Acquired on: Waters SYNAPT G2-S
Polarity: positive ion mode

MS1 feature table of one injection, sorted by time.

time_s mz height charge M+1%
61 207.113 1.1e3 - -
61 516.225 8.8e2 - -
61 389.165 6.4e2 - -
61 176.070 3.0e2 - -
62 172.097 6.2e3 - -
62 130.087 6.1e3 1 9
62 126.092 3.8e3 - -
62 298.092 3.3e3 - -
62 225.124 3.1e3 - -
62 223.144 2.8e3 - -
62 121.065 2.6e3 - -
62 402.145 2.0e3 - -
62 311.124 1.9e3 - -
62 179.118 1.2e3 - -
62 332.077 9.5e2 - -
62 313.053 9.3e2 - -
62 348.051 8.0e2 - -
62 155.082 5.0e2 - -
62 330.042 3.9e2 - -
62 347.095 3.4e2 - -
63 361.208 4.0e3 - -
63 146.061 3.5e3 - -
63 237.087 3.1e3 - -
63 154.087 2.3e3 - -
63 287.073 1.8e3 - -
63 286.092 1.7e3 - -
63 185.042 1.6e3 - -
63 107.050 1.6e3 - -
63 178.098 1.0e3 - -
63 140.035 9.6e2 - -
63 257.057 7.4e2 - -
63 314.066 6.2e2 - -
63 291.894 4.7e2 - -
63 111.043 4.4e2 - -
64 262.018 4.6e3 - -
64 659.112 3.9e3 - -
64 348.069 3.8e3 - -
64 186.076 3.5e3 - -
64 134.027 3.3e3 - -
64 170.093 2.4e3 - -
64 215.103 2.0e3 - -
64 169.061 1.6e3 - -
64 267.097 1.3e3 - -
64 142.123 1.1e3 - -
64 492.253 1.0e3 - -
64 214.120 8.3e2 - -
64 328.099 6.6e2 - -
64 199.107 6.5e2 - -
64 277.866 5.1e2 - -
64 319.064 5.0e2 - -
64 227.052 5.0e2 - -
64 233.878 4.4e2 - -
64 220.918 4.4e2 - -
64 273.896 4.3e2 - -
64 201.124 3.9e2 - -
64 272.125 3.4e2 - -
65 174.055 4.2e3 - -
65 322.056 2.3e3 - -
65 144.066 2.2e3 - -
65 616.260 2.0e3 1 39
65 306.080 1.4e3 - -
65 249.873 7.9e2 - -
65 202.107 6.9e2 - -
65 295.127 6.6e2 - -
65 262.091 6.4e2 - -
65 341.142 5.8e2 - -
65 244.081 4.7e2 - -
67 158.081 4.4e3 - -
67 132.102 4.0e3 - -
67 108.045 3.6e3 - -
67 168.065 3.0e3 - -
67 302.182 2.3e3 - -
67 422.194 1.5e3 - -
67 259.130 1.2e3 - -
67 508.735 8.8e2 2 51
67 159.028 8.3e2 - -
67 207.075 5.0e2 - -
67 241.082 3.7e2 - -
68 195.077 6.5e3 - -
68 230.113 4.2e3 - -
68 110.060 3.5e3 - -
68 127.039 2.5e3 1 13
68 343.161 2.3e3 - -
68 122.024 1.4e3 - -
68 143.034 1.2e3 - -
68 514.083 1.1e3 - -
68 135.056 7.9e2 - -
68 296.112 7.7e2 - -
68 221.128 5.1e2 - -
68 278.067 5.0e2 - -
68 152.082 4.5e2 - -
68 189.124 4.2e2 - -
68 231.080 3.7e2 - -
68 232.061 2.9e2 - -
69 233.113 7.3e3 - -
69 187.108 4.7e3 - -
69 100.076 2.6e3 - -
69 114.067 2.3e3 - -
69 125.071 1.9e3 - -
69 191.122 1.9e3 - -
69 143.082 1.7e3 - -
69 244.129 1.2e3 - -
69 127.123 1.2e3 - -
69 134.060 1.1e3 - -
69 251.102 9.8e2 - -
69 255.095 9.7e2 - -
69 263.888 6.8e2 - -
69 119.049 6.0e2 - -
69 197.128 3.2e2 - -
69 321.078 3.1e2 - -
70 375.115 2.4e3 - -
70 167.032 2.4e3 - -
70 126.055 1.8e3 - -
70 136.076 1.7e3 - -
70 210.076 1.6e3 - -
70 321.082 1.4e3 - -
70 198.124 1.2e3 - -
70 462.197 1.2e3 - -
70 146.082 6.4e2 - -
70 224.128 4.3e2 - -
70 203.050 3.0e2 - -
71 157.097 6.6e3 - -
71 258.133 6.4e3 1 16
71 199.108 6.3e3 - -
71 175.108 6.0e3 - -
71 148.040 4.8e3 - -
71 215.140 4.2e3 - -
71 115.087 3.7e3 - -
71 230.139 3.6e3 1 20
71 294.155 3.4e3 1 20
71 255.074 3.0e3 1 20
71 301.085 2.9e3 - -
71 200.103 2.9e3 - -
71 212.053 2.0e3 - -
71 129.102 1.6e3 - -
71 260.197 1.6e3 - -
71 171.113 1.5e3 - -
71 453.079 1.5e3 - -
71 302.067 1.2e3 - -
71 221.081 1.1e3 - -
71 204.123 1.0e3 - -
71 332.110 9.5e2 - -
71 316.138 8.3e2 - -
71 139.087 8.3e2 - -
71 432.150 7.9e2 - -
71 273.108 4.8e2 - -
72 209.129 7.0e3 - -
72 160.097 6.8e3 - -
72 347.156 3.1e3 - -
72 382.150 3.0e3 - -
72 146.061 2.0e3 - -
72 313.151 1.8e3 - -
72 483.121 1.7e3 - -
72 242.114 1.2e3 - -
72 206.118 1.1e3 - -
72 230.078 1.1e3 - -
72 261.107 7.8e2 - -
72 198.088 7.5e2 - -
72 229.067 7.3e2 - -
72 310.129 6.7e2 - -
73 198.076 4.8e3 1 13
73 152.057 3.3e3 - -
73 205.053 3.3e3 - -
73 222.079 2.5e3 - -
73 147.047 2.3e3 - -
73 156.113 2.0e3 - -
73 137.060 1.6e3 - -
73 166.087 1.5e3 - -
73 284.125 9.0e2 - -
73 312.119 8.7e2 - -
73 358.111 7.4e2 - -
73 327.101 7.2e2 - -
73 202.119 6.7e2 - -
73 302.138 5.7e2 - -
73 177.056 5.2e2 - -
73 212.130 4.5e2 - -
74 170.045 4.1e3 - -
74 230.114 4.0e3 - -
74 184.108 3.4e3 - -
74 169.061 3.1e3 - -
74 343.161 2.4e3 - -
74 348.128 2.1e3 - -
74 219.080 1.9e3 - -
74 342.083 1.9e3 - -
74 158.118 1.8e3 - -
74 235.108 1.4e3 - -
74 240.086 1.3e3 - -
74 171.077 1.2e3 - -
74 261.089 9.5e2 - -
74 225.036 7.8e2 - -
74 123.045 7.8e2 - -
74 243.134 4.6e2 - -
74 422.250 4.2e2 - -
74 145.105 3.5e2 - -
75 128.071 5.8e3 - -
75 503.079 5.4e3 - -
75 301.139 3.8e3 - -
75 237.123 2.8e3 - -
75 303.071 1.9e3 - -
75 159.066 1.7e3 - -
75 219.113 9.1e2 - -
75 294.107 8.6e2 - -
75 304.104 8.2e2 - -
75 477.740 8.1e2 2 54
75 417.246 7.2e2 - -
75 529.225 6.0e2 - -
75 232.118 5.1e2 - -
76 260.149 7.3e3 - -
76 215.103 5.7e3 - -
76 315.064 5.5e3 - -
76 221.092 5.3e3 - -
76 212.103 4.5e3 - -
76 173.092 3.7e3 - -
76 149.071 3.3e3 - -
76 289.049 2.7e3 - -
76 307.060 2.5e3 - -
76 232.129 2.3e3 - -
76 243.044 2.2e3 - -
76 262.018 1.8e3 - -
76 261.055 1.2e3 - -
76 166.098 1.2e3 - -
76 186.021 1.1e3 - -
76 115.039 8.8e2 - -
76 204.067 7.9e2 - -
76 146.028 7.5e2 - -
77 333.113 4.3e3 - -
77 168.066 2.1e3 - -
77 600.261 1.6e3 - -
77 288.203 1.5e3 - -
77 156.066 1.2e3 - -
77 478.189 1.1e3 - -
77 181.134 9.1e2 - -
77 422.196 8.8e2 - -
77 156.078 8.2e2 - -
77 494.161 8.1e2 - -
78 162.022 5.5e3 - -
78 327.119 2.5e3 - -
78 414.198 1.5e3 - -
78 295.126 1.3e3 - -
78 356.183 1.2e3 - -
78 183.076 1.1e3 - -
78 311.134 7.1e2 - -
78 370.151 6.2e2 - -
78 277.991 5.1e2 - -
79 226.069 4.3e3 - -
79 192.066 1.8e3 - -
79 326.133 1.5e3 - -
79 121.065 1.2e3 - -
80 162.055 6.7e3 1 14
80 272.124 5.7e3 - -
80 198.076 5.6e3 - -
80 195.076 4.8e3 - -
80 160.076 4.1e3 - -
80 187.108 3.5e3 - -
80 293.114 2.8e3 - -
80 399.127 2.4e3 - -
80 228.086 1.9e3 - -
80 357.177 1.6e3 - -
80 188.092 1.6e3 - -
80 241.083 1.4e3 - -
80 316.139 1.4e3 - -
80 327.166 1.0e3 - -
80 444.209 9.1e2 - -
80 246.134 7.9e2 - -
80 412.087 7.7e2 - -
80 315.167 6.4e2 - -
80 258.109 5.4e2 - -
81 298.114 7.1e3 1 27
81 132.012 6.2e3 - -
81 174.149 5.5e3 - -
81 265.085 4.0e3 - -
81 145.050 3.0e3 - -
81 527.247 1.9e3 - -
81 219.079 1.1e3 - -
81 225.087 1.0e3 - -
81 179.070 8.6e2 - -
81 252.089 8.4e2 - -
81 270.145 7.5e2 - -
83 282.146 6.7e3 - -
83 150.092 6.1e3 - -
83 210.076 5.9e3 - -
83 584.267 4.9e3 - -
83 251.103 4.9e3 - -
83 195.113 4.6e3 - -
83 167.081 4.5e3 - -
83 217.118 4.4e3 - -
83 211.108 3.9e3 - -
83 175.108 3.8e3 - -
83 185.092 3.3e3 - -
83 130.087 3.0e3 - -
83 167.071 2.9e3 - -
83 139.087 2.6e3 - -
83 286.177 2.6e3 - -
83 109.029 2.4e3 - -
83 191.082 2.0e3 - -
83 269.096 1.8e3 - -
83 129.103 1.8e3 - -
83 171.113 1.8e3 - -
83 197.092 1.7e3 - -
83 194.081 1.6e3 - -
83 280.166 1.4e3 - -
83 214.072 1.3e3 - -
83 279.095 1.2e3 - -
83 177.055 1.1e3 - -
83 313.150 1.1e3 - -
84 174.092 7.5e3 - -
84 136.040 4.2e3 - -
84 301.086 3.5e3 - -
84 178.087 2.9e3 - -
84 198.113 2.9e3 - -
84 241.119 2.8e3 - -
84 382.114 2.2e3 - -
84 284.112 1.5e3 - -
84 270.096 1.1e3 - -
84 259.130 1.1e3 - -
84 316.151 9.6e2 - -
84 108.045 8.1e2 - -
84 403.117 7.4e2 - -
84 240.136 5.4e2 - -
85 196.097 7.1e3 - -
85 268.166 6.6e3 - -
85 118.087 6.2e3 - -
85 598.283 6.0e3 - -
85 230.102 4.4e3 - -
85 170.082 3.5e3 - -
85 272.113 3.3e3 - -
85 182.118 2.6e3 - -
85 198.124 2.6e3 - -
85 257.114 2.4e3 - -
85 179.082 2.1e3 - -
85 284.160 1.8e3 - -
85 168.102 1.5e3 - -
85 400.124 1.3e3 - -
85 269.114 1.2e3 - -
85 358.112 1.1e3 - -
85 258.096 1.1e3 - -
85 174.057 1.0e3 - -
85 278.105 9.6e2 - -
85 287.124 8.8e2 - -
86 150.058 6.2e3 - -
86 163.087 6.2e3 - -
86 213.088 5.6e3 - -
86 212.092 5.5e3 - -
86 553.261 5.3e3 - -
86 315.101 3.6e3 - -
86 215.139 2.9e3 - -
86 289.049 2.0e3 - -
86 193.098 1.9e3 - -
86 307.060 1.4e3 - -
86 261.089 1.4e3 - -
86 295.176 1.2e3 - -
86 274.128 9.1e2 - -
86 296.113 8.7e2 - -
87 122.060 7.1e3 - -
87 169.098 7.0e3 - -
87 290.151 7.0e3 1 22
87 160.042 6.5e3 - -
87 165.055 4.9e3 - -
87 180.102 4.4e3 - -
87 296.161 4.2e3 - -
87 294.182 2.4e3 - -
87 245.096 2.3e3 - -
87 289.088 1.9e3 - -
87 139.040 1.9e3 - -
87 324.193 1.5e3 - -
87 244.133 1.2e3 - -
87 130.066 9.1e2 - -
88 292.118 6.7e3 - -
88 261.145 6.6e3 - -
88 156.102 5.9e3 - -
88 195.113 5.4e3 - -
88 328.140 5.2e3 1 17
88 204.069 4.2e3 - -
88 264.123 3.0e3 - -
88 222.079 2.9e3 - -
88 221.129 2.8e3 - -
88 384.188 2.5e3 - -
88 408.186 2.3e3 - -
88 322.176 2.2e3 - -
88 238.094 2.0e3 - -
88 312.156 2.0e3 - -
88 214.108 1.8e3 - -
88 200.092 1.7e3 - -
88 219.134 1.5e3 - -
88 332.171 1.3e3 - -
88 272.160 1.2e3 - -
88 375.187 9.5e2 - -
88 204.086 8.5e2 - -
88 147.078 7.6e2 - -
89 210.113 7.6e3 - -
89 375.224 7.6e3 - -
89 209.092 5.8e3 - -
89 323.160 4.3e3 - -
89 194.118 3.6e3 - -
89 180.067 3.2e3 - -
89 256.118 2.8e3 - -
89 164.071 2.7e3 - -
89 262.165 2.5e3 - -
89 257.061 1.1e3 - -
90 196.097 7.2e3 - -
